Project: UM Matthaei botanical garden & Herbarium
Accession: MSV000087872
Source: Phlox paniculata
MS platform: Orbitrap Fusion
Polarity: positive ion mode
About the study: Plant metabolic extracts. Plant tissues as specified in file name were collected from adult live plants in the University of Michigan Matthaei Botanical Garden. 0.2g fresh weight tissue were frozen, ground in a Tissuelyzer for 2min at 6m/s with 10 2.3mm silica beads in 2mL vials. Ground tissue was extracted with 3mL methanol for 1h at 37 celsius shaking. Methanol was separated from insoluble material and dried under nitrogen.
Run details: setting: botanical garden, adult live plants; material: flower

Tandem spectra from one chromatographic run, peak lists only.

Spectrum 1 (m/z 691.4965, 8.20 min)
mz = [131.1067, 177.0884, 184.0734, 193.1198, 207.0991, 223.1303, 239.1626, 253.1407, 265.1766, 269.1718, 295.1879];
I = [5, 100, 6, 70, 32, 88, 5, 29, 6, 15, 18];

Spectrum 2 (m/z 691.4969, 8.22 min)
mz = [131.1070, 177.0884, 193.1198, 207.0990, 223.1302, 253.1410, 265.1776, 269.1718, 295.1881, 341.2310];
I = [4, 100, 70, 29, 82, 22, 5, 10, 19, 6];

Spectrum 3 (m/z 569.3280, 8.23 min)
mz = [423.2328, 509.3062, 569.3269];
I = [100, 11, 75];

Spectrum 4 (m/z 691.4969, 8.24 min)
mz = [131.1069, 177.0885, 184.0736, 193.1199, 207.0991, 223.1304, 239.1611, 253.1405, 265.1771, 269.1714, 295.1880];
I = [5, 100, 6, 75, 32, 86, 4, 17, 7, 8, 25];

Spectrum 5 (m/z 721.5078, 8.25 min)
mz = [59.0500, 131.1069, 163.0728, 177.0566, 177.0885, 179.1041, 193.1199, 207.0991, 209.1144, 223.1304, 239.1250, 239.1608, 253.1408, 255.1563, 267.1562, 309.2047, 339.2134];
I = [5, 7, 16, 5, 100, 59, 77, 14, 6, 76, 7, 4, 8, 5, 5, 4, 4];

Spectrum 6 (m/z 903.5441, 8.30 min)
mz = [101.0964, 135.0806, 173.0959, 177.0885, 179.1051, 187.1119, 191.1069, 193.1196, 205.1225, 207.0992, 223.1305, 235.1327, 253.1408, 283.1516, 329.1932, 397.2017, 499.2467, 543.2683, 559.2676, 561.2846, 575.2987, 591.2961, 603.2949, 605.3115, 635.3209, 645.3408, 647.3582, 657.3467, 659.3567, 677.3677, 689.3668, 721.3929, 747.7094, 753.4096];
I = [5, 4, 7, 90, 4, 4, 100, 10, 15, 97, 26, 6, 73, 34, 63, 5, 4, 4, 6, 7, 5, 6, 5, 5, 9, 32, 8, 5, 7, 16, 19, 15, 5, 5];

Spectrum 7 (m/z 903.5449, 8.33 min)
mz = [99.0445, 135.0805, 163.0742, 173.0958, 177.0884, 187.1120, 191.1068, 193.1198, 205.1224, 207.0991, 223.1303, 235.1327, 253.1408, 283.1515, 329.1931, 397.2017, 499.2426, 543.2735, 559.2665, 561.2809, 573.2852, 575.2972, 591.2908, 603.2941, 605.3088, 635.3191, 637.3355, 645.3384, 647.3555, 657.3448, 659.3555, 677.3657, 689.3644, 691.3818, 721.3952, 753.4175];
I = [5, 6, 6, 10, 97, 5, 98, 12, 16, 100, 40, 9, 84, 30, 19, 8, 4, 4, 15, 17, 5, 6, 12, 7, 7, 10, 5, 27, 8, 4, 5, 15, 14, 6, 10, 7];

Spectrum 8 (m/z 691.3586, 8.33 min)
mz = [134.8500, 137.8886, 177.0881, 184.0735, 185.0766, 193.1187, 223.1291, 233.0917, 243.1188, 253.1400, 339.9707, 425.2290, 481.2579, 549.9952, 555.3286, 561.2245, 561.4130, 635.2946, 670.4802, 691.3565];
I = [2, 2, 3, 21, 4, 5, 3, 5, 2, 3, 2, 5, 17, 2, 2, 3, 4, 5, 3, 100];

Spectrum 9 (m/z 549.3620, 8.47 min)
mz = [59.0500, 131.1071, 163.0728, 177.0885, 179.1042, 193.1189, 207.0993, 209.1143, 223.1301, 239.1254, 253.1408, 269.1357, 283.1514, 315.1772];
I = [4, 5, 35, 100, 9, 11, 97, 8, 41, 26, 83, 16, 9, 12];

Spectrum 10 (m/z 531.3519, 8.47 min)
mz = [59.0500, 131.1069, 177.0885, 193.1199, 207.0990, 223.1303, 253.1409];
I = [4, 5, 100, 24, 41, 47, 38];

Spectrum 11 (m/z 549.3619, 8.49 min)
mz = [131.1068, 163.0728, 177.0885, 179.1041, 193.1200, 207.0992, 209.1151, 223.1304, 239.1251, 253.1408, 269.1361, 283.1506, 315.1765];
I = [5, 39, 100, 12, 10, 99, 9, 44, 27, 81, 15, 12, 18];

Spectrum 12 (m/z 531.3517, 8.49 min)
mz = [59.0500, 131.1069, 177.0885, 193.1197, 207.0991, 223.1303, 253.1409];
I = [4, 5, 100, 21, 40, 45, 39];
